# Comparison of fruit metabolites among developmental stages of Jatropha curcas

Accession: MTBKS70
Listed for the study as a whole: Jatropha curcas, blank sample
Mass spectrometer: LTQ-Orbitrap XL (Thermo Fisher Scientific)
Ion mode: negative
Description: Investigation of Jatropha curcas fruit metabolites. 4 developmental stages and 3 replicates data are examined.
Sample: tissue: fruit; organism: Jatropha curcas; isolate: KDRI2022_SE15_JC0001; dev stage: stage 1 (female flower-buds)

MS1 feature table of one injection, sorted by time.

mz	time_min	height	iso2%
721.344	36.37	2.3e5	-
381.191	36.37	2.1e5	-
983.556	36.40	4.3e5	21
1157.621	36.40	3.2e5	26
1109.600	36.40	2.4e5	19
527.159	36.40	1.5e5	-
1351.721	36.40	1.4e5	-
521.274	36.43	1.2e6	4
895.326	36.43	1.2e6	56
711.334	36.43	9.2e5	34
1397.729	36.43	8.7e5	31
397.134	36.43	2.9e5	-
738.353	36.43	2.4e5	-
789.350	36.43	1.7e5	-
1387.700	36.43	1.6e5	34
656.299	36.43	1.5e5	-
581.274	36.55	3.5e5	-
425.217	36.55	2.9e5	-
1178.427	36.58	6.8e5	-
327.217	36.58	2.2e5	-
1320.650	36.58	1.6e5	-
304.112	36.61	3.4e5	-
749.531	36.61	1.7e5	-
799.423	36.64	2.1e5	-
152.996	36.64	1.4e5	-
431.264	36.66	2.6e5	-
251.066	36.69	3.3e5	-
993.613	36.69	2.8e5	23
287.047	36.72	1.3e6	28
471.039	36.72	1.0e6	58
539.125	36.72	5.2e5	25
297.076	36.72	3.4e5	-
314.066	36.72	1.8e5	-
723.118	36.72	1.6e5	66
264.967	36.72	1.4e5	-
461.217	36.78	1.7e5	-
531.279	36.86	1.5e5	-
804.463	36.89	6.8e5	-
1059.669	36.89	2.6e5	22
803.477	36.89	2.5e5	-
879.479	36.89	2.3e5	-
1199.728	36.92	2.7e5	24
990.451	36.95	2.4e5	-
765.442	36.95	1.7e5	-
811.455	36.97	1.7e5	-
765.519	37.03	3.0e5	-
722.433	37.03	2.4e5	-
765.434	37.03	1.8e5	-
811.525	37.03	1.4e5	-
269.131	37.05	2.6e5	-
899.507	37.05	2.3e5	-
811.464	37.05	2.1e5	-
989.449	37.11	3.8e5	-
1487.857	37.11	3.0e5	48
1035.624	37.11	2.0e5	-
1024.467	37.16	2.8e5	-
675.358	37.16	2.4e5	-
895.327	37.16	1.5e5	68
1075.700	37.19	2.7e5	-
721.427	37.22	3.4e5	-
327.217	37.22	2.5e5	-
1023.669	37.22	2.1e5	-
425.217	37.25	1.6e5	-
239.165	37.28	3.1e5	-
606.284	37.28	2.0e5	-
481.185	37.28	1.4e5	-
433.235	37.31	8.6e5	-
782.382	37.34	5.6e5	-
449.230	37.34	1.5e5	-
372.202	37.37	2.3e5	-
658.315	37.40	9.0e5	5
355.212	37.40	5.0e5	-
619.420	37.40	4.8e5	-
345.183	37.40	4.7e5	36
291.196	37.40	2.1e5	-
781.378	37.43	1.2e6	-
529.175	37.43	7.8e5	59
283.191	37.43	2.4e5	-
311.222	37.48	6.5e5	-
566.344	37.60	3.7e5	-
540.329	37.63	7.4e5	4
438.930	37.63	5.5e5	-
164.950	37.63	3.1e5	-
660.396	37.63	2.6e5	-
441.931	37.63	1.5e5	-
323.186	37.63	1.5e5	-
1146.687	37.66	5.5e5	-
1319.647	37.66	2.2e5	-
465.224	37.69	5.7e5	-
877.529	37.69	1.8e5	-
325.201	37.72	5.3e5	-
405.140	37.78	1.6e5	-
442.924	37.81	3.2e5	-
533.347	37.87	3.4e5	-
949.586	37.90	7.7e5	19
535.362	37.90	1.7e5	-
823.370	37.90	1.5e5	-
447.214	37.93	5.1e5	-
311.222	37.96	1.1e6	-
293.211	37.96	2.1e5	-
444.971	37.96	2.1e5	-
380.975	37.96	1.6e5	-
461.216	37.98	6.5e5	-
431.263	38.01	1.4e5	-
875.324	38.04	1.1e6	-
411.237	38.04	2.5e5	-
349.105	38.10	8.5e5	-
197.118	38.13	2.2e5	-
658.314	38.13	2.1e5	-
529.175	38.13	1.5e5	-
345.183	38.16	2.2e5	-
431.219	38.16	1.5e5	-
737.352	38.19	9.2e5	9
394.107	38.19	5.9e5	-
350.097	38.19	2.3e5	-
355.211	38.19	1.7e5	-
277.216	38.34	1.9e5	-
423.274	38.40	1.5e5	-
949.586	38.46	3.5e5	21
339.199	38.54	2.3e5	-
474.261	38.57	3.1e5	-
713.350	38.57	1.9e5	-
264.967	38.57	1.9e5	-
1271.652	38.60	3.0e5	29
1026.482	38.60	2.7e5	18
677.373	38.60	2.0e5	-
897.342	38.60	1.5e5	78
1187.550	38.66	3.2e5	22
1423.597	38.66	1.4e5	38
593.256	38.71	1.7e5	-
569.073	38.80	2.5e5	-
571.070	38.80	1.8e5	-
239.128	38.86	2.3e5	-
947.570	38.89	1.6e5	-
423.274	38.92	1.5e5	-
876.327	38.95	4.0e5	-
863.550	38.95	2.3e5	-
1321.646	38.95	1.8e5	-
413.253	38.98	3.8e5	-
481.256	38.98	3.7e5	-
307.191	39.01	3.5e5	-
659.392	39.04	7.1e5	-
325.201	39.04	5.3e5	-
779.362	39.07	1.6e5	-
568.070	39.13	9.9e5	-
1145.683	39.13	8.5e5	-
221.962	39.13	2.7e5	-
293.175	39.13	2.5e5	-
660.330	39.24	6.3e5	-
531.190	39.24	3.9e5	62
905.560	39.27	3.1e5	18
623.451	39.27	3.1e5	-
347.198	39.27	2.6e5	-
463.232	39.27	2.1e5	-
313.237	39.30	2.2e5	-
357.227	39.30	2.0e5	-
440.927	39.33	6.7e5	-
723.379	39.36	6.4e5	10
307.191	39.42	3.8e5	23
485.281	39.45	6.7e5	-
692.276	39.45	4.2e5	25
565.133	39.45	2.2e5	-
379.144	39.45	1.8e5	74
563.135	39.45	1.8e5	-
833.503	39.45	1.6e5	-
695.332	39.47	1.9e5	-
647.326	39.47	1.8e5	-
653.380	39.47	1.4e5	-
658.315	39.53	7.2e5	7
529.175	39.53	7.1e5	53
345.183	39.53	3.1e5	33
619.419	39.53	3.0e5	-
291.196	39.53	1.5e5	-
240.136	39.53	1.5e5	-
429.248	39.59	1.7e5	-
325.201	39.65	1.7e5	-
486.284	39.67	1.9e5	-
347.199	39.67	1.4e5	-
313.238	39.70	1.9e5	-
531.190	39.70	1.7e5	-
357.227	39.70	1.4e5	-
593.271	39.73	9.3e5	5
660.330	39.73	2.6e5	-
963.499	39.76	1.8e5	-
761.352	39.79	6.5e5	12
570.067	39.82	6.4e5	-
463.245	39.82	2.4e5	-
1320.650	39.82	1.8e5	-
307.191	39.82	1.4e5	-
449.230	40.12	1.7e5	-
1082.507	40.15	1.2e6	63
925.533	40.18	8.1e5	11
1346.817	40.27	4.3e5	-
1002.481	40.27	1.4e5	-
653.373	40.30	1.4e5	-
502.292	40.33	2.6e5	-
1137.652	40.33	2.0e5	-
455.264	40.33	1.4e5	-
483.257	40.36	1.5e5	-
969.557	40.44	1.7e5	-
